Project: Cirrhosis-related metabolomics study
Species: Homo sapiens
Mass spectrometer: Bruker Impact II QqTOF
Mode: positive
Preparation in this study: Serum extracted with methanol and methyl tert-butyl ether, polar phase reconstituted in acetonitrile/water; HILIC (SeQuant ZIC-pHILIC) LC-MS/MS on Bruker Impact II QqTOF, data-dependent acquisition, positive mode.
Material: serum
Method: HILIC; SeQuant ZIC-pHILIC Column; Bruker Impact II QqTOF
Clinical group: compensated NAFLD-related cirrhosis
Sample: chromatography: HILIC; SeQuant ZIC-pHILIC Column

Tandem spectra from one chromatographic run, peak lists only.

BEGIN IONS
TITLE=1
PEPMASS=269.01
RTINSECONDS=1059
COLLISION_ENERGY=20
105.00 100
187.00 11
END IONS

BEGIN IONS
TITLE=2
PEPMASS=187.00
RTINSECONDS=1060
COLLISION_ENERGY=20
105.00 100
END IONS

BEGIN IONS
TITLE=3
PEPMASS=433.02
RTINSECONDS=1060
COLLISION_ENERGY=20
105.00 100
187.00 58
269.01 64
270.01 4
END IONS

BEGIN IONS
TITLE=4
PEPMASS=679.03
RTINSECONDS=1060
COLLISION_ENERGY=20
105.00 6
187.00 15
269.01 100
270.01 6
351.01 16
433.01 57
434.01 7
515.02 75
516.02 12
597.02 12
679.02 23
END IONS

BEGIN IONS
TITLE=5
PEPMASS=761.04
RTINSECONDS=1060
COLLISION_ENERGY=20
105.00 4
187.00 10
269.01 86
270.01 7
351.01 17
433.01 100
434.02 11
435.02 4
515.02 92
516.02 12
517.02 4
597.02 69
598.03 11
679.02 27
680.03 5
761.03 35
END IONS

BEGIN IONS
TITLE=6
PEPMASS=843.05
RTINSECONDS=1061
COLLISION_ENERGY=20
187.00 3
269.01 23
351.01 8
433.01 57
434.02 6
515.02 100
516.02 15
597.02 23
598.02 4
679.02 42
680.03 7
761.03 12
843.03 49
END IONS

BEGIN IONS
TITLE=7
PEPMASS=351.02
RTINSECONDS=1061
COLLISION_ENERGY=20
105.00 100
187.00 38
269.01 21
END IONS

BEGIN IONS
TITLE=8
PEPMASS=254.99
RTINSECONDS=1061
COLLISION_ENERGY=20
90.98 25
105.00 100
172.99 5
187.00 6
END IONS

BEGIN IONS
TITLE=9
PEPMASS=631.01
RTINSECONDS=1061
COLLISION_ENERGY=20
105.00 21
187.00 23
254.99 10
269.01 100
270.01 9
351.01 11
419.00 14
433.01 46
434.01 5
501.00 20
515.02 35
516.02 4
583.00 5
597.02 11
END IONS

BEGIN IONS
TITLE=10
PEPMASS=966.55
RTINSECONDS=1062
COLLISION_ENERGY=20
269.01 23
351.01 12
433.01 53
515.02 100
516.02 15
597.02 43
598.03 9
679.02 47
761.03 38
762.04 9
843.03 41
844.02 9
925.03 24
926.04 9
966.54 7
END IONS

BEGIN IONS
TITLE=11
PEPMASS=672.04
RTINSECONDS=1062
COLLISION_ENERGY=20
105.00 16
187.00 24
254.99 12
269.01 100
270.01 6
351.01 14
419.00 18
433.01 56
434.02 7
501.00 19
502.01 3
515.02 50
516.02 7
583.01 7
597.02 12
598.02 3
665.01 10
END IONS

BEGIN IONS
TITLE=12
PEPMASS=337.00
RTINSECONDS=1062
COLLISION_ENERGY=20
90.98 12
105.00 100
172.99 12
187.00 33
254.99 16
269.01 8
END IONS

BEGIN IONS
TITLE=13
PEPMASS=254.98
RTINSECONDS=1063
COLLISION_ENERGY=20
90.98 24
105.00 100
172.99 4
187.00 4
END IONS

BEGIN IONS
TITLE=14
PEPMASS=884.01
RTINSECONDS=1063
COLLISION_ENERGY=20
187.00 4
269.00 39
351.01 11
433.01 60
434.02 7
515.02 100
516.02 13
517.02 5
597.02 43
598.02 7
679.02 32
680.02 7
761.03 25
762.04 6
843.03 25
844.03 7
END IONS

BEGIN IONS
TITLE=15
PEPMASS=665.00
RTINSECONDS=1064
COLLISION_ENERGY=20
105.00 7
187.00 14
254.99 23
269.01 100
270.01 6
336.99 6
351.01 16
419.00 24
433.01 35
434.02 5
501.00 58
502.00 6
515.02 43
516.02 5
583.01 10
665.01 18
END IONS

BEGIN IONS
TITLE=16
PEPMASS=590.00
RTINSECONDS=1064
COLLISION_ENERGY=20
105.00 21
187.00 33
254.99 14
269.00 100
270.01 6
336.99 3
351.01 10
419.00 12
433.01 31
434.01 4
501.00 17
515.02 26
516.02 4
583.00 6
END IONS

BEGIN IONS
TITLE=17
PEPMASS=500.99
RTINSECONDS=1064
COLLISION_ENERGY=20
90.98 4
105.00 68
172.99 12
187.00 79
188.01 3
254.99 47
269.01 100
270.01 8
336.99 10
351.01 13
419.00 37
420.00 4
433.01 21
501.00 5
END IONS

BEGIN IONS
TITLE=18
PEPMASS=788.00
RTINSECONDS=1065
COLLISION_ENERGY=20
187.00 15
269.01 80
351.01 15
419.00 10
433.01 63
434.02 11
501.00 18
515.02 100
516.03 15
583.01 11
597.02 30
679.02 17
END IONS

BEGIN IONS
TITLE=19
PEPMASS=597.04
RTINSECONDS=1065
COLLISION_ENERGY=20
105.00 15
187.00 31
269.01 100
270.01 7
351.01 6
433.01 39
434.02 4
515.02 30
516.02 4
597.02 6
END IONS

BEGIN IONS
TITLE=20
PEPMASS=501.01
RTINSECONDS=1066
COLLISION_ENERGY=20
90.98 6
105.00 58
172.98 11
187.00 77
188.00 3
254.99 40
269.00 100
270.01 7
336.99 12
351.01 9
419.00 34
420.00 4
433.01 18
501.00 5
END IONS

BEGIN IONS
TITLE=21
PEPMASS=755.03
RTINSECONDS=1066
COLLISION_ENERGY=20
105.00 8
187.00 15
254.99 10
269.00 100
351.01 17
419.00 13
433.01 89
434.02 9
501.00 21
502.01 5
515.02 88
516.02 16
583.00 10
597.02 25
665.01 9
679.03 17
747.00 6
END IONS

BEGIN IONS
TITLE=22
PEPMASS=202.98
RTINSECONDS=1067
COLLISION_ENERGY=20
105.00 100
END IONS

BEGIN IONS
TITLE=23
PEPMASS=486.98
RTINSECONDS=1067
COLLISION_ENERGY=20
105.00 85
187.00 67
254.99 75
269.01 100
END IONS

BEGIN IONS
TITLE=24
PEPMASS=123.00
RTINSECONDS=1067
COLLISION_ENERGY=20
81.03 100
END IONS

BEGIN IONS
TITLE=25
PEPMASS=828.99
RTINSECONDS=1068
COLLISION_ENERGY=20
269.00 47
351.01 18
419.00 40
433.01 84
434.02 12
501.00 60
515.02 100
516.02 17
583.00 15
597.02 17
665.01 47
679.02 23
747.02 17
829.02 59
END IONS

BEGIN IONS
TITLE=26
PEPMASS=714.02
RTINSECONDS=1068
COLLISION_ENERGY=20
105.00 13
187.00 23
254.99 15
269.00 100
270.01 9
351.01 22
419.00 17
433.01 76
434.02 11
501.00 31
515.02 81
516.02 13
583.00 11
597.02 26
665.01 10
679.03 7
END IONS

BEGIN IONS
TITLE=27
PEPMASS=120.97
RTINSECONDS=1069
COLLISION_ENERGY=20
81.03 100
END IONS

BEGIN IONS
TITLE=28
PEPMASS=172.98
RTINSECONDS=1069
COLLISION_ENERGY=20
90.98 100
105.00 79
END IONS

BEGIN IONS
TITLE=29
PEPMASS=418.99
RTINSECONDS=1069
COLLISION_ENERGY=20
90.98 9
105.00 100
172.99 12
187.00 49
254.99 32
269.01 47
270.01 4
END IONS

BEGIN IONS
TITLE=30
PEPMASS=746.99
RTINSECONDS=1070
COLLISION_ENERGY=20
187.00 10
254.99 20
269.00 100
351.01 17
419.00 52
433.01 88
434.02 13
501.00 45
502.01 8
515.02 54
583.00 42
584.01 10
597.02 29
665.01 22
679.02 10
747.01 40
END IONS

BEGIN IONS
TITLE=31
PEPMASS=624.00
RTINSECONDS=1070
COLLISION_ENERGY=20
105.00 23
187.00 28
254.99 26
269.01 100
419.00 27
433.01 30
501.00 17
515.01 32
END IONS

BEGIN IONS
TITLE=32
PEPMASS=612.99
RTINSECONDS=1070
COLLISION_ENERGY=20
202.98 33
269.00 65
284.98 100
448.99 58
530.99 36
END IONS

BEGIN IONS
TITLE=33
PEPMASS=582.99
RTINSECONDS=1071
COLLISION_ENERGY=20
105.00 16
172.99 5
187.00 38
254.99 35
269.01 100
270.01 9
351.01 4
419.00 37
420.00 4
433.01 30
434.02 3
501.00 29
502.00 5
515.02 11
583.00 3
END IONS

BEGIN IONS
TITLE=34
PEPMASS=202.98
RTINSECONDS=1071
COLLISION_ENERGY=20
105.00 100
120.97 21
END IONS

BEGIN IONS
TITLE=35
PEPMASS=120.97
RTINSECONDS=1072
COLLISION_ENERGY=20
81.04 100
END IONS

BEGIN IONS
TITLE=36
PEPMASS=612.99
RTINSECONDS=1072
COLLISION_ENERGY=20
120.97 21
202.98 34
269.00 51
284.98 100
433.02 14
448.98 75
449.99 14
450.98 15
530.99 37
END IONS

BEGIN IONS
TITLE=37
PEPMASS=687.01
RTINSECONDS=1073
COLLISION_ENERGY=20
269.01 100
284.98 67
433.01 80
448.99 48
515.02 54
530.99 40
END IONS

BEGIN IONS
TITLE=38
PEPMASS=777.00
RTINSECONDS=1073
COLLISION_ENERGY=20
269.00 98
284.98 98
433.01 78
448.99 100
501.00 31
515.02 77
530.99 71
613.00 83
695.00 36
777.00 53
END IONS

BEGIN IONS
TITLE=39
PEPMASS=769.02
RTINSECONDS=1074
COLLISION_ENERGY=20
269.00 67
284.98 57
433.01 81
448.98 57
515.02 100
530.99 65
END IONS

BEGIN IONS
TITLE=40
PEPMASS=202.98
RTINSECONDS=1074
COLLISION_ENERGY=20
105.00 100
120.97 45
END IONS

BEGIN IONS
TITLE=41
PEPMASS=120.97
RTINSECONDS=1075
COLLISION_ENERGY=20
81.04 100
END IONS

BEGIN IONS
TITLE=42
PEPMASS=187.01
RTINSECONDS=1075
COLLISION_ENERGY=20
105.00 100
END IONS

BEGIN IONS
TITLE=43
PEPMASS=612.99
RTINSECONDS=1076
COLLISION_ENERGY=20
120.97 16
187.00 5
202.98 33
269.01 37
284.98 100
285.98 7
286.98 6
366.98 10
433.01 11
448.99 64
449.99 8
450.99 6
515.02 16
530.99 36
612.99 8
END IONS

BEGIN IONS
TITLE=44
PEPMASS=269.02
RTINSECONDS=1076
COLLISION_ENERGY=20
105.00 100
187.00 10
END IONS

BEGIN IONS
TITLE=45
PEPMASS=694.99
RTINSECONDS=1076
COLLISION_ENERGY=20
202.98 9
269.00 45
284.98 100
366.98 27
433.01 22
448.98 54
449.99 11
515.02 26
530.99 100
531.99 17
532.99 11
612.99 14
695.00 19
END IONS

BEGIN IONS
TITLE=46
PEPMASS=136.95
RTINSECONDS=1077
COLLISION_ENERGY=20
81.03 100
END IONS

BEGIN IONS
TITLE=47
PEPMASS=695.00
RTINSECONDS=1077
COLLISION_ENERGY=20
202.97 8
269.01 39
284.98 100
285.98 10
351.01 8
366.98 29
433.01 24
448.99 48
449.99 8
450.99 7
515.02 22
530.99 83
532.00 16
532.99 8
612.99 11
695.00 20
END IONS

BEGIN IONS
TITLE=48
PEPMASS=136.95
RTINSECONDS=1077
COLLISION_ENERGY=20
81.04 100
END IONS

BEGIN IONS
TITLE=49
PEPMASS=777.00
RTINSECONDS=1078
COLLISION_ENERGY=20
269.00 29
284.98 78
300.95 11
366.98 22
433.01 43
448.99 100
450.98 11
515.02 36
530.99 67
531.99 11
597.02 12
613.00 66
695.00 19
777.00 27
END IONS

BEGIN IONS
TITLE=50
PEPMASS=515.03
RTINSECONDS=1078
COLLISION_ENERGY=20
105.00 42
187.00 63
269.01 100
270.01 7
351.01 13
433.01 41
434.02 5
515.02 8
END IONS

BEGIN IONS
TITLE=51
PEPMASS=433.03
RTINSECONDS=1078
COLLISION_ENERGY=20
105.00 100
187.00 60
188.00 3
269.01 69
270.01 5
END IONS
